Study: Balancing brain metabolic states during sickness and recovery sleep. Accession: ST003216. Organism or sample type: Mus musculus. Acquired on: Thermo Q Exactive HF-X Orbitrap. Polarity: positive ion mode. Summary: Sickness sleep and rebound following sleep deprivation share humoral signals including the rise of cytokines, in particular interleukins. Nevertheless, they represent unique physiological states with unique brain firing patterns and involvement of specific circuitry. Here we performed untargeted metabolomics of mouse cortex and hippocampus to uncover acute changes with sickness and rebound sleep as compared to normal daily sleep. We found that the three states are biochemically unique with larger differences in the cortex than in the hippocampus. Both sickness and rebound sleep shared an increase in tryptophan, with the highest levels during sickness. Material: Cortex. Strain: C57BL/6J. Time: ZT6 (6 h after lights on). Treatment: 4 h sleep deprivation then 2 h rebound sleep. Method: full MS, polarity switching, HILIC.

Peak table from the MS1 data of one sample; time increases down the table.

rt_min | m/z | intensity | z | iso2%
5.46 | 129.066 | 4.3e5 | - | -
5.46 | 163.098 | 4.3e5 | - | -
5.46 | 175.098 | 4.2e5 | - | -
5.46 | 153.077 | 4.0e5 | - | -
5.46 | 209.103 | 3.7e5 | - | -
5.46 | 143.082 | 3.2e5 | - | -
5.46 | 100.051 | 2.9e5 | - | -
5.46 | 141.066 | 2.8e5 | - | -
5.49 | 194.085 | 5.1e6 | - | -
5.49 | 212.089 | 4.9e5 | - | -
5.51 | 237.097 | 1.2e6 | 1 | -
5.51 | 171.076 | 3.0e5 | - | -
5.53 | 239.139 | 4.8e6 | - | -
5.53 | 219.086 | 1.9e6 | - | -
5.55 | 212.069 | 3.9e5 | - | -
5.55 | 259.079 | 3.2e5 | - | -
5.59 | 240.142 | 6.1e5 | - | -
5.59 | 172.060 | 4.8e5 | - | -
5.61 | 125.071 | 5.6e6 | - | -
5.61 | 130.050 | 3.3e6 | - | -
5.61 | 122.081 | 1.8e6 | - | -
5.61 | 85.076 | 1.4e6 | - | -
5.63 | 292.150 | 2.6e5 | - | -
5.64 | 280.139 | 5.7e5 | - | -
5.66 | 194.085 | 5.5e6 | - | -
5.66 | 112.087 | 3.2e6 | - | -
5.66 | 101.071 | 2.1e6 | - | -
5.66 | 140.082 | 1.9e6 | - | -
5.66 | 110.071 | 1.2e6 | - | -
5.66 | 137.082 | 1.2e6 | - | -
5.66 | 73.076 | 1.2e6 | - | -
5.66 | 84.056 | 9.8e5 | - | -
5.66 | 122.071 | 9.7e5 | - | -
5.66 | 113.071 | 9.4e5 | - | -
5.66 | 179.093 | 8.4e5 | - | -
5.66 | 123.066 | 8.1e5 | - | -
5.66 | 117.066 | 7.4e5 | - | -
5.66 | 136.087 | 7.4e5 | - | -
5.66 | 97.076 | 7.3e5 | - | -
5.66 | 165.077 | 7.2e5 | - | -
5.66 | 102.066 | 7.0e5 | - | -
5.66 | 126.066 | 7.0e5 | - | -
5.66 | 138.066 | 7.0e5 | - | -
5.66 | 154.097 | 6.4e5 | - | -
5.66 | 152.082 | 6.4e5 | - | -
5.66 | 155.093 | 6.1e5 | - | -
5.66 | 163.098 | 6.0e5 | - | -
5.66 | 170.092 | 5.8e5 | - | -
5.66 | 128.082 | 5.7e5 | - | -
5.66 | 141.077 | 5.6e5 | - | -
5.66 | 149.082 | 5.1e5 | - | -
5.66 | 167.093 | 5.0e5 | - | -
5.66 | 169.108 | 5.0e5 | - | -
5.66 | 193.108 | 4.9e5 | - | -
5.66 | 156.077 | 4.9e5 | - | -
5.66 | 175.098 | 4.5e5 | - | -
5.66 | 125.082 | 4.5e5 | - | -
5.66 | 142.061 | 3.5e5 | - | -
5.66 | 202.108 | 3.4e5 | - | -
5.66 | 87.055 | 3.0e5 | - | -
5.66 | 153.077 | 2.9e5 | - | -
5.68 | 139.119 | 3.2e6 | - | -
5.70 | 112.051 | 1.5e6 | - | -
5.70 | 190.090 | 4.2e5 | - | -
5.70 | 228.098 | 2.9e5 | - | -
5.74 | 381.071 | 3.7e5 | - | -
5.76 | 204.118 | 5.2e5 | - | -
5.78 | 135.102 | 3.4e6 | - | -
5.78 | 92.110 | 1.2e6 | - | -
5.78 | 184.064 | 3.1e5 | - | -
5.80 | 122.081 | 2.2e6 | - | -
5.80 | 148.060 | 1.4e6 | - | -
5.80 | 85.028 | 1.0e6 | - | -
5.81 | 204.127 | 5.2e5 | - | -
5.81 | 204.115 | 3.5e5 | - | -
5.81 | 205.082 | 3.3e5 | - | -
5.83 | 125.071 | 4.8e6 | - | -
5.83 | 262.165 | 3.1e6 | 1 | -
5.83 | 241.154 | 2.8e6 | - | -
5.83 | 83.060 | 1.7e6 | - | -
5.83 | 383.217 | 3.2e5 | - | -
5.85 | 98.071 | 4.2e6 | - | -
5.85 | 268.104 | 3.0e6 | - | -
5.85 | 112.087 | 1.9e6 | - | -
5.85 | 73.076 | 1.6e6 | - | -
5.85 | 140.082 | 8.6e5 | - | -
5.85 | 137.046 | 8.4e5 | - | -
5.85 | 137.082 | 5.2e5 | - | -
5.85 | 89.071 | 4.6e5 | - | -
5.85 | 111.055 | 4.4e5 | - | -
5.85 | 123.066 | 4.2e5 | - | -
5.85 | 141.077 | 3.7e5 | - | -
5.85 | 154.097 | 3.6e5 | - | -
5.85 | 141.066 | 3.3e5 | - | -
5.85 | 170.092 | 3.3e5 | - | -
5.85 | 149.082 | 3.2e5 | - | -
5.89 | 162.076 | 4.1e6 | - | -
5.89 | 322.106 | 2.3e6 | 1 | -
5.89 | 329.005 | 6.4e5 | - | -
5.89 | 242.158 | 3.6e5 | - | -
